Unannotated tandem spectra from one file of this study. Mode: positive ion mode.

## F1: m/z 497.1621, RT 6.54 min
ms2 = [(497.162, 100), (442.737, 2), (209.754, 2), (392.758, 1), (386.748, 1), (336.747, 1)]

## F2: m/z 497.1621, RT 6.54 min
ms2 = [(497.162, 100), (147.044, 3), (386.747, 2), (442.737, 2), (392.757, 2), (440.722, 2), (398.747, 1)]

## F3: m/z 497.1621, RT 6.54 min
ms2 = [(497.162, 100), (442.737, 5), (392.757, 2), (298.823, 2)]

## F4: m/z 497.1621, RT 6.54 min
ms2 = [(497.162, 100), (442.737, 5), (392.758, 2), (298.822, 2), (440.722, 2)]

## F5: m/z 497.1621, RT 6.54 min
ms2 = [(497.163, 100), (442.737, 4), (392.759, 2), (298.823, 2), (147.044, 2), (302.818, 2), (287.830, 2), (330.812, 1)]

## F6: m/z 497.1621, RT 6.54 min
ms2 = [(497.162, 100), (147.044, 7), (442.737, 5), (386.747, 4), (392.758, 3), (336.748, 2), (209.753, 2), (440.722, 2)]

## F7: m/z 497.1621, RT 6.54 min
ms2 = [(497.162, 100), (442.737, 6), (147.044, 3), (392.758, 3), (298.824, 2), (440.721, 2)]

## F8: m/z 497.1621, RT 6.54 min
ms2 = [(497.163, 100), (442.737, 5), (298.823, 2), (302.818, 2), (392.758, 2), (287.831, 2), (440.720, 2)]

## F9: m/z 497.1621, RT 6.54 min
ms2 = [(497.162, 100), (442.737, 10), (147.044, 7), (392.757, 5), (298.823, 4), (440.721, 4), (302.818, 4), (287.831, 3), (119.049, 3)]

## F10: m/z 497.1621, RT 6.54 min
ms2 = [(392.758, 100), (298.823, 99), (330.813, 72), (147.044, 56), (391.750, 52), (358.752, 32), (302.818, 30), (386.747, 29), (119.049, 21), (336.747, 18), (70.065, 18)]

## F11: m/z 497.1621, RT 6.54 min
ms2 = [(392.758, 100), (298.823, 86), (330.813, 74), (391.750, 58), (147.044, 42), (358.752, 33), (302.818, 33), (386.748, 33), (287.831, 22), (375.755, 21), (312.803, 19), (336.748, 19), (119.049, 18)]

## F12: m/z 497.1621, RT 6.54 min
ms2 = [(180.888, 100), (287.831, 71), (302.818, 51), (198.898, 34), (56.965, 24), (285.815, 24), (91.054, 24), (269.820, 18), (288.839, 15), (284.807, 15), (301.809, 12)]

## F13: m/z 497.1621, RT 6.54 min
ms2 = [(392.758, 100), (298.823, 93), (330.813, 76), (391.750, 58), (358.753, 34), (302.818, 30), (209.760, 27), (386.747, 26), (497.162, 25), (287.831, 22), (336.746, 19), (376.763, 19)]

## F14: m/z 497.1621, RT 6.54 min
ms2 = [(302.818, 100), (287.831, 86), (298.823, 59), (330.813, 57), (209.754, 48), (284.807, 26), (288.839, 24), (285.815, 24), (91.054, 23), (180.888, 23), (269.820, 20), (286.824, 19), (301.810, 16)]

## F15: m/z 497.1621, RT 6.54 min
ms2 = [(392.758, 100), (298.823, 93), (330.813, 75), (391.750, 60), (147.044, 39), (358.752, 35), (209.756, 35), (302.818, 31), (386.748, 26), (497.162, 23), (287.831, 22), (336.747, 21), (376.762, 20)]

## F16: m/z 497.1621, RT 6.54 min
ms2 = [(302.818, 100), (287.831, 85), (298.823, 69), (330.813, 62), (285.815, 33), (284.807, 29), (209.761, 29), (301.810, 25), (286.823, 24), (288.839, 24), (269.820, 22), (180.888, 21), (70.065, 18)]

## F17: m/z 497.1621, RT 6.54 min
ms2 = [(180.888, 100), (287.831, 60), (302.818, 52), (209.755, 36), (198.898, 32), (56.965, 22), (285.815, 20), (269.820, 17), (91.054, 16), (284.807, 14), (288.839, 14), (301.810, 12), (286.823, 11)]

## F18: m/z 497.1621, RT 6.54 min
ms2 = [(298.823, 100), (392.758, 97), (330.813, 67), (391.750, 58), (209.759, 51), (358.752, 35), (302.818, 29), (386.748, 26), (336.748, 23), (287.830, 20), (359.760, 19)]

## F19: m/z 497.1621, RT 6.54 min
ms2 = [(302.818, 100), (287.831, 73), (298.823, 65), (330.813, 58), (209.752, 35), (285.815, 34), (288.839, 26), (301.810, 24), (180.888, 23), (286.824, 22), (284.807, 21), (269.820, 18)]

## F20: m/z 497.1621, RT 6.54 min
ms2 = [(392.758, 100), (298.823, 80), (330.813, 72), (209.752, 55), (391.751, 49), (358.752, 27), (302.818, 26), (497.163, 21), (376.763, 21), (386.747, 20), (287.830, 19)]

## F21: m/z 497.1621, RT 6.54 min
ms2 = [(392.758, 100), (298.823, 95), (330.813, 78), (209.755, 60), (391.750, 52), (358.753, 32), (302.818, 28), (386.748, 25), (287.831, 23)]

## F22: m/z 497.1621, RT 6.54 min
ms2 = [(302.818, 100), (287.831, 83), (298.823, 66), (330.813, 54), (285.815, 30), (288.839, 27), (269.820, 26), (284.807, 26), (180.888, 25), (301.810, 17)]

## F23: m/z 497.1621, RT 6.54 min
ms2 = [(302.818, 100), (287.831, 89), (180.888, 78), (91.054, 70), (56.965, 46), (285.815, 39), (119.049, 38), (269.821, 32), (284.807, 32), (298.824, 30), (70.065, 29)]

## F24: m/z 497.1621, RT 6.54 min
ms2 = [(298.823, 100), (330.813, 78), (147.044, 61), (302.818, 56), (119.049, 42), (91.054, 39), (287.830, 36), (70.065, 29)]

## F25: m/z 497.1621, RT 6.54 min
ms2 = [(298.823, 100), (330.812, 92), (302.818, 72), (287.831, 50), (147.044, 48), (91.054, 42), (70.065, 33)]

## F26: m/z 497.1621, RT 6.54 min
ms2 = [(287.831, 100), (302.818, 89), (180.888, 81), (209.755, 81), (91.054, 65), (284.807, 41), (70.065, 39), (56.965, 38), (119.049, 33), (298.823, 32)]

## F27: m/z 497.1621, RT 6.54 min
ms2 = [(302.818, 100), (287.831, 93), (180.888, 85), (209.759, 78), (91.054, 45), (70.065, 40), (285.815, 37), (56.965, 32), (269.820, 31)]

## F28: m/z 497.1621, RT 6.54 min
ms2 = [(302.818, 100), (287.830, 93), (209.758, 69), (180.888, 68), (91.054, 51), (56.964, 33), (285.815, 30), (70.064, 30)]

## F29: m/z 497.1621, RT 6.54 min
ms2 = [(302.818, 100), (287.831, 97), (209.756, 83), (180.888, 58), (56.965, 39), (70.064, 34), (288.839, 28), (91.054, 28)]

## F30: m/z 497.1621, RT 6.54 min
ms2 = [(298.823, 100), (209.756, 88), (330.813, 77), (302.818, 72), (287.830, 36), (70.065, 28), (392.758, 27)]
